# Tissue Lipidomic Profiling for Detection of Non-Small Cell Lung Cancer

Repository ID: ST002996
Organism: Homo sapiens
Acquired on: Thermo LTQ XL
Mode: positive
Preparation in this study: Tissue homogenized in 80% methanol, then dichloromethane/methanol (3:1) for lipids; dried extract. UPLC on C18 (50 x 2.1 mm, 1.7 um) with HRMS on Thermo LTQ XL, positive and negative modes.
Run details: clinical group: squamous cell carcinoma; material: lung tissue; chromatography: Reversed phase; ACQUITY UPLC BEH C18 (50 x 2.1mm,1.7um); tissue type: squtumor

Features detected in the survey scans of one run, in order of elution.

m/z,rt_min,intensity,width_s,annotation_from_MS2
544.3399,0.85,6.3e8,9,
494.3237,0.85,8.6e7,11,
526.2924,0.85,7.6e7,11,
582.2951,0.85,6.3e7,9,
424.3417,0.85,2.7e7,13,
566.3211,0.85,2.2e7,9,
442.3523,0.85,2.1e7,11,
284.2944,0.85,1.7e7,13,
356.2790,0.85,1.3e7,9,
377.2083,0.85,8.5e6,7,
520.3399,0.89,5.5e8,10,
502.2925,0.89,2.4e8,8,
558.2951,0.89,3.8e7,8,
368.4247,0.89,3.6e7,9,
298.2737,0.89,2.3e7,16,
542.3215,0.89,1.7e7,13,
280.2632,0.92,2.3e7,18,
300.2895,0.95,1.7e8,11,
282.2789,0.95,1.5e8,11,
570.3551,0.95,6.8e7,12,
478.2924,0.95,3.0e7,11,
330.3362,0.95,2.4e7,9,
284.3308,0.95,2.3e7,11,
482.3238,0.95,1.5e7,11,
374.3624,0.95,8.7e6,9,
450.3575,0.95,8.4e6,11,
546.3556,0.97,1.7e8,7,
528.3083,0.97,4.8e7,13,
524.2979,0.97,1.7e7,11,
339.2891,0.97,1.4e7,18,
356.3518,0.97,1.2e7,9,
584.3120,0.97,9.1e6,7,
400.3422,1.01,3.7e8,9,
302.3049,1.01,3.0e7,11,
504.3088,1.01,2.0e7,8,
476.3730,1.01,9.3e6,8,
426.3574,1.04,1.5e8,9,
572.3707,1.04,8.0e7,11,
184.0731,1.04,4.0e7,35,
534.2951,1.04,3.1e7,11,
560.3106,1.04,1.9e7,11,
444.3679,1.08,3.4e7,12,
496.3397,1.09,1.8e9,11,
530.3237,1.09,5.4e7,9,
452.3729,1.09,4.5e7,16,
991.6708,1.09,4.2e7,7,
1017.6865,1.09,3.9e7,9,
518.3214,1.09,2.9e7,13,
522.3557,1.13,9.0e8,12,
470.3836,1.13,2.2e7,15,
1043.7020,1.13,1.2e7,9,
454.2923,1.16,8.1e7,10,
480.3082,1.19,1.3e8,11,
548.3707,1.19,1.0e8,11,
414.3575,1.19,1.4e7,11,
121.1224,1.19,9.3e6,50,
480.3444,1.21,8.6e7,9,C24H51NO6P+
478.3888,1.21,1.8e7,11,
312.3621,1.25,3.9e7,10,
506.3240,1.25,8.2e6,12,
482.3603,1.28,7.3e7,11,
583.3237,1.28,7.3e7,12,
601.3341,1.28,5.8e7,12,
510.3551,1.28,2.6e7,12,
504.4042,1.28,2.2e7,9,
506.3602,1.28,1.6e7,10,
341.3046,1.28,1.5e7,12,
263.2367,1.28,1.4e7,12,
438.2977,1.31,1.3e8,11,
280.2633,1.31,1.1e8,12,
508.3759,1.31,5.0e7,11,
358.3675,1.31,3.3e7,11,
526.3136,1.31,3.1e7,11,
559.5192,1.31,9.1e6,11,
464.3132,1.33,3.8e7,10,
574.3864,1.33,9.0e6,14,
428.3735,1.37,8.3e8,12,
408.2928,1.37,3.3e7,12,
440.3729,1.37,8.1e6,12,
454.3891,1.40,3.4e8,13,
554.1754,1.43,1.1e7,7,
336.2893,1.43,8.4e6,9,
326.3050,1.45,9.1e6,12,
256.2632,1.49,7.9e7,10,
524.3714,1.52,8.9e8,13,
480.4045,1.52,1.4e8,12,
546.3527,1.52,1.0e7,11,
472.3993,1.55,6.1e7,12,
1047.7339,1.55,5.1e7,9,
498.4149,1.55,2.0e7,13,
1073.7497,1.55,8.5e6,9,
550.3864,1.57,7.4e7,12,
1005.6869,1.57,1.7e7,10,
308.2945,1.60,1.8e7,12,
265.2524,1.60,1.2e7,16,
282.2792,1.63,5.3e8,16,
482.3244,1.63,4.2e8,12,
344.2616,1.63,9.8e7,10,
563.5507,1.63,6.4e7,16,
442.3888,1.63,3.7e7,12,
963.6400,1.63,2.9e7,10,
506.4202,1.63,2.8e7,12,
508.3398,1.67,1.7e7,13,
468.4045,1.67,1.0e7,13,
370.2772,1.68,2.4e7,11,
576.4021,1.68,1.0e7,11,
508.3761,1.72,6.3e7,10,
532.4359,1.75,8.4e6,12,
510.3921,1.83,3.9e7,10,
466.3293,1.87,1.5e8,12,
456.4047,1.95,6.9e8,13,
482.4207,1.99,3.2e8,12,
285.2979,2.05,2.8e7,18,
328.3208,2.05,1.7e7,8,
558.4366,2.07,3.4e7,11,
628.1943,2.07,1.5e7,7,
508.4360,2.11,7.0e7,13,
284.2949,2.15,1.5e8,18,
500.4306,2.15,2.2e7,12,
567.5821,2.15,1.2e7,7,
552.4022,2.20,3.3e7,13,
310.3105,2.22,1.1e8,18,
578.4178,2.22,2.1e7,13,
593.5977,2.22,1.1e7,13,
311.3136,2.30,2.3e7,16,
510.3554,2.32,1.3e7,9,
619.6134,2.32,1.2e7,15,
372.2930,2.36,3.7e7,11,
470.4203,2.36,1.4e7,11,
431.1789,2.67,2.0e7,9,
484.4364,2.85,2.3e8,13,
510.4522,2.85,1.6e8,13,
312.3260,3.01,4.6e7,18,
536.4674,3.01,1.6e7,15,
702.2132,3.07,1.1e7,9,
934.6400,3.11,2.0e7,8,
798.5639,3.11,1.2e7,8,
365.1052,3.11,8.4e6,126,
790.5589,3.15,8.5e6,15,
406.3291,3.19,2.1e7,88,
338.3418,3.21,1.0e8,18,
606.4492,3.21,2.8e7,12,
675.6759,3.21,9.5e6,9,
580.4336,3.21,9.2e6,12,
642.4361,3.46,1.2e7,8,
384.3470,3.54,2.1e7,96,
488.3944,3.54,1.0e7,8,
814.5589,3.56,9.3e6,12,
650.4754,3.62,3.3e7,11,
673.5275,3.62,9.1e6,13,
592.4699,3.66,1.5e7,12,
676.4908,3.68,8.5e6,12,
836.5431,3.72,1.3e7,13,
538.4830,3.79,5.1e7,12,
512.4677,3.81,1.0e8,12,
776.5793,3.89,2.1e7,9,
385.2734,3.91,1.1e7,12,
886.5586,3.93,1.7e7,12,
812.5431,3.93,1.0e7,12,
429.3727,3.97,4.4e7,11,
431.3519,4.03,9.5e6,9,
337.2734,4.07,4.0e7,13,
788.5431,4.07,2.0e7,13,
752.5219,4.07,1.1e7,19,
771.5161,4.07,9.4e6,13,
828.5532,4.09,2.8e7,11,
814.5586,4.09,1.1e7,11,
634.4801,4.13,2.6e7,12,
608.4645,4.14,2.8e7,12,
862.5585,4.14,1.2e7,14,
361.2733,4.14,9.5e6,14,
719.5691,4.16,1.9e7,14,
878.5686,4.18,2.8e7,11,
888.5738,4.22,8.8e6,13,
826.5344,4.28,8.4e6,18,
363.2889,4.30,9.3e6,15,
702.5062,4.34,1.4e7,35,
750.5642,4.34,1.2e7,9,
512.5036,4.38,7.3e7,12,
804.5533,4.40,1.1e8,28,
838.5586,4.40,3.4e7,15,
385.2733,4.40,1.3e7,14,
821.5316,4.40,1.1e7,15,
778.5375,4.42,6.5e7,10,
864.5734,4.44,9.2e6,24,
854.5694,4.48,4.1e8,9,
876.5509,4.48,1.8e7,9,
516.4256,4.48,1.8e7,8,
870.5992,4.48,1.6e7,9,
675.5437,4.53,4.8e8,12,
880.5839,4.53,2.5e7,9,
387.2890,4.53,1.9e7,15,
888.5740,4.53,1.7e7,12,
697.5245,4.53,1.5e7,10,
678.5065,4.57,2.2e8,10,
121.1225,4.61,1.6e7,205,
840.5734,4.61,9.5e6,17,
814.5585,4.65,1.2e7,14,
723.5400,4.65,9.9e6,10,
701.5590,4.67,4.5e8,15,
